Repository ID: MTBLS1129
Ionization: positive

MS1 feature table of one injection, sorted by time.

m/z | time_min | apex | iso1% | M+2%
714.113 | 3.89 | 9.2e3 | - | -
539.844 | 3.89 | 9.1e3 | - | -
715.430 | 3.89 | 5.4e3 | 120 | -
542.576 | 3.89 | 5.6e3 | - | -
542.327 | 3.89 | 5.4e3 | 62 | -
550.852 | 3.90 | 9.9e3 | 71 | -
158.961 | 3.90 | 8.2e3 | - | -
552.343 | 3.90 | 1.3e4 | - | -
552.093 | 3.90 | 1.2e4 | 65 | -
551.103 | 3.90 | 1.1e4 | - | -
728.461 | 3.90 | 7.5e3 | 98 | -
553.585 | 3.90 | 6.5e3 | - | -
730.438 | 3.90 | 5.9e3 | - | -
401.152 | 3.91 | 2.5e4 | 21 | -
563.347 | 3.91 | 1.3e4 | - | -
744.785 | 3.91 | 5.6e3 | 103 | -
563.098 | 3.91 | 1.3e4 | 69 | -
562.111 | 3.91 | 1.2e4 | - | -
561.858 | 3.91 | 1.1e4 | 70 | -
743.132 | 3.91 | 9.5e3 | 88 | -
564.588 | 3.91 | 7.6e3 | - | -
574.101 | 3.92 | 1.3e4 | 66 | -
574.353 | 3.93 | 1.4e4 | - | -
573.118 | 3.93 | 1.4e4 | - | -
572.867 | 3.93 | 1.2e4 | 77 | -
757.807 | 3.93 | 6.9e3 | 115 | -
586.349 | 3.93 | 6.5e3 | - | -
585.364 | 3.94 | 1.8e4 | - | -
584.121 | 3.94 | 1.8e4 | - | -
585.108 | 3.94 | 1.5e4 | 83 | -
583.872 | 3.94 | 1.3e4 | 87 | -
586.601 | 3.94 | 9.3e3 | - | -
772.488 | 3.94 | 8.6e3 | 124 | -
760.591 | 3.94 | 6.1e3 | - | -
597.357 | 3.94 | 7.8e3 | 72 | -
787.155 | 3.94 | 7.6e3 | 151 | -
590.873 | 3.94 | 5.5e3 | - | -
788.810 | 3.94 | 5.5e3 | - | -
596.367 | 3.95 | 2.1e4 | - | -
595.128 | 3.95 | 1.9e4 | - | -
596.116 | 3.95 | 1.7e4 | 70 | -
594.878 | 3.95 | 1.5e4 | 86 | -
597.608 | 3.95 | 9.9e3 | - | -
595.632 | 3.95 | 6.4e3 | - | -
801.835 | 3.95 | 7.1e3 | - | -
606.635 | 3.95 | 6.2e3 | - | -
607.371 | 3.96 | 2.2e4 | 37 | -
606.135 | 3.96 | 2.0e4 | - | -
607.121 | 3.96 | 1.8e4 | 73 | -
605.885 | 3.96 | 1.6e4 | - | -
607.875 | 3.96 | 7.4e3 | - | -
803.482 | 3.96 | 6.7e3 | - | -
601.876 | 3.96 | 5.9e3 | - | -
760.580 | 3.96 | 5.7e3 | 65 | -
618.380 | 3.97 | 2.4e4 | 32 | -
617.144 | 3.97 | 2.4e4 | - | -
616.893 | 3.97 | 2.0e4 | 91 | -
618.631 | 3.97 | 1.6e4 | - | -
619.623 | 3.97 | 1.1e4 | - | -
816.511 | 3.97 | 7.9e3 | 122 | -
279.092 | 3.97 | 7.8e3 | - | -
617.646 | 3.97 | 7.7e3 | - | -
619.875 | 3.97 | 7.6e3 | - | -
612.885 | 3.97 | 6.8e3 | - | -
818.159 | 3.97 | 6.3e3 | 140 | -
612.636 | 3.97 | 5.6e3 | - | -
498.109 | 3.97 | 5.5e3 | - | -
614.124 | 3.97 | 5.5e3 | - | -
616.888 | 3.97 | 1.9e4 | 96 | -
757.357 | 3.97 | 1.1e4 | - | -
629.890 | 3.97 | 1.0e4 | - | -
832.836 | 3.97 | 8.7e3 | - | -
507.314 | 3.97 | 7.1e3 | - | -
499.105 | 3.97 | 5.3e3 | - | -
628.147 | 3.98 | 2.8e4 | - | -
629.387 | 3.98 | 2.7e4 | - | -
638.910 | 3.98 | 2.3e4 | 113 | -
629.137 | 3.98 | 2.2e4 | 86 | -
627.897 | 3.98 | 2.2e4 | 91 | -
630.631 | 3.98 | 1.4e4 | 44 | -
630.374 | 3.98 | 1.1e4 | 82 | -
507.117 | 3.98 | 1.0e4 | - | -
628.648 | 3.98 | 9.4e3 | - | -
508.106 | 3.98 | 8.7e3 | - | -
623.888 | 3.98 | 7.2e3 | - | -
833.499 | 3.98 | 6.4e3 | - | -
623.639 | 3.98 | 5.4e3 | - | -
506.124 | 3.98 | 5.4e3 | - | -
639.157 | 3.98 | 3.6e4 | - | -
640.140 | 3.98 | 2.7e4 | 79 | -
515.921 | 3.98 | 1.6e4 | - | -
516.916 | 3.98 | 1.3e4 | - | -
847.509 | 3.98 | 1.1e4 | - | -
831.186 | 3.98 | 9.8e3 | 128 | -
514.929 | 3.98 | 9.5e3 | - | -
516.124 | 3.98 | 9.4e3 | - | -
516.711 | 3.98 | 9.1e3 | - | -
514.733 | 3.98 | 7.5e3 | - | -
512.515 | 3.98 | 7.0e3 | - | -
517.121 | 3.98 | 7.0e3 | - | -
634.644 | 3.98 | 6.6e3 | 86 | -
515.134 | 3.98 | 5.5e3 | - | -
513.512 | 3.98 | 5.2e3 | - | -
512.718 | 3.98 | 5.2e3 | - | -
640.391 | 3.99 | 3.0e4 | 39 | -
515.718 | 3.99 | 1.3e4 | - | -
845.856 | 3.99 | 1.2e4 | 118 | -
797.003 | 3.99 | 9.7e3 | - | -
639.655 | 3.99 | 9.4e3 | - | -
890.652 | 3.99 | 8.9e3 | - | -
848.179 | 3.99 | 7.7e3 | - | -
650.161 | 3.99 | 4.5e4 | - | -
651.401 | 3.99 | 3.7e4 | - | -
651.151 | 3.99 | 3.0e4 | 89 | -
524.729 | 3.99 | 2.4e4 | - | -
524.527 | 3.99 | 1.9e4 | - | -
652.647 | 3.99 | 1.9e4 | - | -
652.394 | 3.99 | 1.6e4 | - | -
525.720 | 3.99 | 1.6e4 | - | -
524.928 | 3.99 | 1.5e4 | - | -
641.634 | 3.99 | 1.4e4 | - | -
862.523 | 3.99 | 1.3e4 | - | -
525.518 | 3.99 | 1.3e4 | - | -
650.664 | 3.99 | 1.3e4 | - | -
860.532 | 3.99 | 1.3e4 | 135 | -
651.903 | 3.99 | 1.2e4 | - | -
523.537 | 3.99 | 1.2e4 | - | -
645.902 | 3.99 | 1.0e4 | - | -
523.937 | 3.99 | 1.0e4 | - | -
521.119 | 3.99 | 8.0e3 | - | -
526.506 | 3.99 | 7.2e3 | - | -
525.129 | 3.99 | 6.7e3 | - | -
521.522 | 3.99 | 6.4e3 | - | -
525.301 | 3.99 | 5.6e3 | - | -
520.129 | 3.99 | 5.4e3 | - | -
649.911 | 4.00 | 3.0e4 | 102 | -
875.213 | 4.00 | 1.7e4 | 125 | -
532.341 | 4.00 | 1.5e4 | - | -
523.737 | 4.00 | 1.3e4 | - | -
529.925 | 4.00 | 1.2e4 | - | -
877.533 | 4.00 | 1.2e4 | - | -
526.708 | 4.00 | 8.1e3 | - | -
520.329 | 4.00 | 7.8e3 | - | -
532.945 | 4.00 | 6.4e3 | - | -
648.389 | 4.00 | 5.8e3 | - | -
653.628 | 4.00 | 5.7e3 | - | -
534.109 | 4.00 | 5.3e3 | - | -
661.169 | 4.00 | 5.0e4 | - | -
662.407 | 4.00 | 4.2e4 | - | -
660.917 | 4.00 | 3.4e4 | 100 | -
662.155 | 4.00 | 3.4e4 | 97 | -
533.531 | 4.00 | 3.4e4 | - | -
533.332 | 4.00 | 3.0e4 | - | -
532.542 | 4.00 | 2.2e4 | - | -
534.324 | 4.00 | 1.8e4 | - | -
661.671 | 4.00 | 1.7e4 | - | -
538.932 | 4.00 | 1.7e4 | - | -
662.910 | 4.00 | 1.4e4 | - | -
532.745 | 4.00 | 1.4e4 | - | -
876.864 | 4.00 | 1.3e4 | 51 | -
530.128 | 4.00 | 1.3e4 | - | -
539.132 | 4.00 | 1.2e4 | - | -
724.423 | 4.00 | 1.2e4 | - | -
656.914 | 4.00 | 1.2e4 | - | -
656.654 | 4.00 | 8.4e3 | 97 | -
529.334 | 4.00 | 6.8e3 | - | -
664.882 | 4.00 | 6.3e3 | - | -
672.177 | 4.01 | 5.9e4 | - | -
673.415 | 4.01 | 5.3e4 | - | -
542.338 | 4.01 | 5.0e4 | - | -
542.138 | 4.01 | 4.3e4 | - | -
671.924 | 4.01 | 3.9e4 | 110 | -
541.348 | 4.01 | 3.8e4 | - | -
542.539 | 4.01 | 3.7e4 | - | -
673.666 | 4.01 | 3.7e4 | - | -
541.146 | 4.01 | 2.5e4 | - | -
541.547 | 4.01 | 2.2e4 | - | -
663.648 | 4.01 | 2.2e4 | - | -
889.887 | 4.01 | 2.1e4 | 125 | -
672.679 | 4.01 | 2.0e4 | - | -
891.536 | 4.01 | 1.7e4 | 121 | -
673.916 | 4.01 | 1.7e4 | 92 | -
542.739 | 4.01 | 1.7e4 | - | -
537.944 | 4.01 | 1.5e4 | - | -
543.731 | 4.01 | 1.2e4 | - | -
893.520 | 4.01 | 7.3e3 | - | -
668.168 | 4.01 | 7.2e3 | - | -
675.893 | 4.01 | 7.2e3 | - | -
279.094 | 4.01 | 5.9e4 | - | -
101.950 | 4.01 | 1.2e4 | - | -
550.152 | 4.02 | 5.7e4 | - | -
550.947 | 4.02 | 5.7e4 | - | -
551.343 | 4.02 | 5.1e4 | 56 | -
682.928 | 4.02 | 5.0e4 | 111 | -
684.170 | 4.02 | 4.8e4 | 97 | -
550.354 | 4.02 | 4.2e4 | - | -
549.951 | 4.02 | 3.7e4 | - | -
683.685 | 4.02 | 2.7e4 | - | -
904.560 | 4.02 | 2.6e4 | 144 | -
547.736 | 4.02 | 2.2e4 | - | -
552.921 | 4.02 | 1.9e4 | - | -
547.535 | 4.02 | 1.8e4 | - | -
551.546 | 4.02 | 1.7e4 | - | -
547.941 | 4.02 | 1.5e4 | - | -
679.178 | 4.02 | 1.2e4 | - | -
255.945 | 4.02 | 1.2e4 | - | -
688.650 | 4.02 | 1.2e4 | - | -
541.749 | 4.02 | 9.8e3 | - | -
686.647 | 4.02 | 9.1e3 | - | -
556.120 | 4.02 | 9.0e3 | - | -
670.409 | 4.02 | 8.9e3 | - | -
548.516 | 4.02 | 8.2e3 | - | -
679.426 | 4.02 | 7.0e3 | - | -
675.644 | 4.02 | 6.7e3 | - | -
695.174 | 4.03 | 5.6e4 | 97 | -
693.936 | 4.03 | 5.4e4 | 119 | -
558.758 | 4.03 | 5.0e4 | - | -
560.743 | 4.03 | 4.6e4 | - | -
551.939 | 4.03 | 3.8e4 | - | -
696.665 | 4.03 | 3.4e4 | - | -
560.352 | 4.03 | 3.2e4 | - | -
694.689 | 4.03 | 3.2e4 | - | -
695.930 | 4.03 | 3.0e4 | - | -
919.236 | 4.03 | 2.9e4 | 148 | -
920.888 | 4.03 | 2.4e4 | 137 | -
556.545 | 4.03 | 2.4e4 | - | -
561.930 | 4.03 | 2.4e4 | - | -
556.748 | 4.03 | 2.1e4 | - | -
556.342 | 4.03 | 2.1e4 | - | -
906.212 | 4.03 | 2.0e4 | 118 | -
689.930 | 4.03 | 1.9e4 | - | -
678.928 | 4.03 | 1.7e4 | - | -
562.125 | 4.03 | 1.3e4 | - | -
557.322 | 4.03 | 1.1e4 | - | -
686.901 | 4.03 | 9.4e3 | - | -
553.321 | 4.03 | 9.1e3 | - | -
563.926 | 4.03 | 8.7e3 | - | -
688.150 | 4.03 | 5.9e3 | - | -
560.944 | 4.03 | 5.7e4 | - | -
933.909 | 4.03 | 3.5e4 | 169 | -
565.346 | 4.03 | 3.1e4 | - | -
696.922 | 4.03 | 2.6e4 | - | -
555.552 | 4.03 | 2.5e4 | - | -
570.146 | 4.03 | 2.5e4 | - | -
555.752 | 4.03 | 1.7e4 | - | -
550.556 | 4.03 | 1.7e4 | - | -
561.722 | 4.03 | 1.7e4 | 51 | -
697.658 | 4.03 | 1.1e4 | - | -
564.927 | 4.03 | 1.0e4 | - | -
560.525 | 4.03 | 9.7e3 | - | -
922.544 | 4.03 | 9.7e3 | 130 | -
572.532 | 4.03 | 9.6e3 | - | -
699.410 | 4.03 | 8.8e3 | - | -
562.323 | 4.03 | 8.4e3 | - | -
569.546 | 4.04 | 5.9e4 | - | -
569.948 | 4.04 | 5.5e4 | - | -
569.156 | 4.04 | 4.0e4 | - | -
707.677 | 4.04 | 3.9e4 | - | -
935.565 | 4.04 | 3.4e4 | 122 | -
706.932 | 4.04 | 3.4e4 | 81 | -
564.357 | 4.04 | 3.0e4 | - | -
568.166 | 4.04 | 2.9e4 | - | -
565.549 | 4.04 | 2.6e4 | - | -
570.734 | 4.04 | 2.5e4 | - | -
564.558 | 4.04 | 2.4e4 | - | -
565.149 | 4.04 | 2.4e4 | - | -
700.939 | 4.04 | 2.1e4 | - | -
937.549 | 4.04 | 1.9e4 | - | -
569.327 | 4.04 | 1.6e4 | - | -
559.552 | 4.04 | 1.5e4 | - | -
700.685 | 4.04 | 1.4e4 | 107 | -
708.912 | 4.04 | 1.3e4 | - | -
697.906 | 4.04 | 1.3e4 | - | -
573.731 | 4.04 | 1.1e4 | - | -
571.130 | 4.04 | 1.1e4 | - | -
692.425 | 4.04 | 1.1e4 | - | -
570.329 | 4.04 | 1.1e4 | - | -
699.155 | 4.04 | 6.9e3 | - | -
577.963 | 4.04 | 5.0e4 | - | -
574.152 | 4.04 | 3.9e4 | 59 | -
576.971 | 4.04 | 3.9e4 | - | -
950.236 | 4.04 | 3.8e4 | 150 | -
717.942 | 4.04 | 3.5e4 | - | -
718.428 | 4.04 | 3.1e4 | 104 | -
573.954 | 4.04 | 2.8e4 | - | -
578.957 | 4.04 | 2.7e4 | - | -
574.358 | 4.04 | 2.7e4 | - | -
573.361 | 4.04 | 2.6e4 | - | -
711.945 | 4.04 | 2.4e4 | - | -
570.531 | 4.04 | 2.3e4 | - | -
572.959 | 4.04 | 2.3e4 | - | -
570.932 | 4.04 | 2.2e4 | - | -
712.197 | 4.04 | 1.8e4 | - | -
574.931 | 4.04 | 1.4e4 | - | -
708.661 | 4.04 | 1.2e4 | 81 | -
579.934 | 4.04 | 1.1e4 | - | -
710.164 | 4.04 | 1.1e4 | - | -
139.987 | 4.04 | 9.6e3 | - | -
567.127 | 4.04 | 8.9e3 | - | -
574.729 | 4.04 | 8.4e3 | - | -
938.863 | 4.04 | 7.8e3 | 118 | -
718.684 | 4.05 | 4.8e4 | - | -
581.963 | 4.05 | 4.7e4 | - | -
948.585 | 4.05 | 4.6e4 | 153 | -
573.162 | 4.05 | 4.2e4 | - | -
579.538 | 4.05 | 3.7e4 | - | -
582.755 | 4.05 | 3.4e4 | - | -
581.766 | 4.05 | 3.3e4 | - | -
579.336 | 4.05 | 2.9e4 | - | -
589.745 | 4.05 | 2.3e4 | - | -
582.537 | 4.05 | 1.8e4 | 52 | -
719.173 | 4.05 | 1.7e4 | 84 | -
953.869 | 4.05 | 1.5e4 | - | -
581.538 | 4.05 | 1.5e4 | - | -
951.892 | 4.05 | 1.4e4 | 144 | -
568.355 | 4.05 | 1.4e4 | - | -
579.134 | 4.05 | 1.4e4 | - | -
562.946 | 4.05 | 1.4e4 | - | -
712.917 | 4.05 | 1.2e4 | - | -
937.891 | 4.05 | 1.0e4 | - | -
963.261 | 4.05 | 5.2e4 | 148 | -
727.710 | 4.05 | 5.2e4 | - | -
585.771 | 4.05 | 5.0e4 | - | -
729.694 | 4.05 | 5.0e4 | - | -
582.961 | 4.05 | 4.6e4 | - | -
588.339 | 4.05 | 4.4e4 | - | -
964.915 | 4.05 | 4.1e4 | 140 | -
583.158 | 4.05 | 3.8e4 | - | -
587.755 | 4.05 | 3.8e4 | - | -
585.969 | 4.05 | 3.2e4 | - | -
722.948 | 4.05 | 3.0e4 | - | -
588.542 | 4.05 | 2.9e4 | - | -
966.899 | 4.05 | 2.7e4 | - | -
591.343 | 4.05 | 2.7e4 | - | -
577.164 | 4.05 | 2.5e4 | - | -
586.960 | 4.05 | 2.3e4 | - | -
968.878 | 4.05 | 1.7e4 | - | -
730.925 | 4.05 | 1.7e4 | - | -
967.230 | 4.05 | 1.7e4 | - | -
579.734 | 4.05 | 1.7e4 | - | -
588.740 | 4.05 | 1.6e4 | - | -
719.916 | 4.05 | 1.4e4 | - | -
724.176 | 4.05 | 1.4e4 | - | -
968.215 | 4.05 | 1.4e4 | - | -
731.177 | 4.05 | 1.2e4 | - | -
584.338 | 4.05 | 1.0e4 | - | -
590.773 | 4.06 | 5.9e4 | - | -
738.719 | 4.06 | 5.9e4 | - | -
591.759 | 4.06 | 5.1e4 | - | -
979.593 | 4.06 | 5.1e4 | 120 | -
740.446 | 4.06 | 5.0e4 | 90 | -
977.937 | 4.06 | 5.0e4 | 176 | -
978.942 | 4.06 | 4.2e4 | - | -
729.939 | 4.06 | 4.0e4 | - | -
597.347 | 4.06 | 3.7e4 | - | -
588.140 | 4.06 | 3.2e4 | 58 | 41
596.747 | 4.06 | 2.7e4 | 51 | -
598.548 | 4.06 | 2.5e4 | - | -
599.149 | 4.06 | 2.5e4 | - | -
981.578 | 4.06 | 2.5e4 | - | -
741.192 | 4.06 | 2.4e4 | - | -
600.144 | 4.06 | 2.2e4 | - | -
732.427 | 4.06 | 2.0e4 | - | -
587.942 | 4.06 | 2.0e4 | - | -
499.802 | 4.06 | 2.0e4 | - | -
600.944 | 4.06 | 1.8e4 | - | -
597.546 | 4.06 | 1.7e4 | - | -
979.272 | 4.06 | 1.5e4 | - | -
593.143 | 4.06 | 1.4e4 | - | -
593.343 | 4.06 | 1.4e4 | - | -
584.939 | 4.06 | 1.2e4 | - | -
732.681 | 4.06 | 1.1e4 | - | -
584.739 | 4.06 | 1.1e4 | - | -
992.610 | 4.06 | 5.7e4 | 174 | -
750.960 | 4.06 | 5.1e4 | - | -
597.147 | 4.06 | 5.1e4 | - | -
596.947 | 4.06 | 4.5e4 | 44 | 46
994.265 | 4.06 | 4.3e4 | 148 | -
591.968 | 4.06 | 4.2e4 | - | -
594.768 | 4.06 | 3.1e4 | - | -
996.245 | 4.06 | 2.7e4 | - | -
608.754 | 4.06 | 2.6e4 | - | -
741.932 | 4.06 | 2.6e4 | - | -
983.228 | 4.06 | 2.6e4 | - | -
608.951 | 4.06 | 2.5e4 | - | -
607.951 | 4.06 | 2.4e4 | - | -
743.180 | 4.06 | 2.3e4 | - | -
741.681 | 4.06 | 1.8e4 | - | -
983.560 | 4.06 | 1.8e4 | - | -
745.213 | 4.06 | 1.8e4 | - | -
593.542 | 4.06 | 1.3e4 | - | -
751.700 | 4.07 | 5.9e4 | - | -
609.371 | 4.07 | 5.8e4 | - | -
751.954 | 4.07 | 4.6e4 | - | -
599.778 | 4.07 | 4.3e4 | - | -
606.151 | 4.07 | 4.0e4 | - | -
605.748 | 4.07 | 3.9e4 | - | -
608.178 | 4.07 | 3.7e4 | - | -
594.778 | 4.07 | 3.1e4 | - | -
744.953 | 4.07 | 3.1e4 | - | -
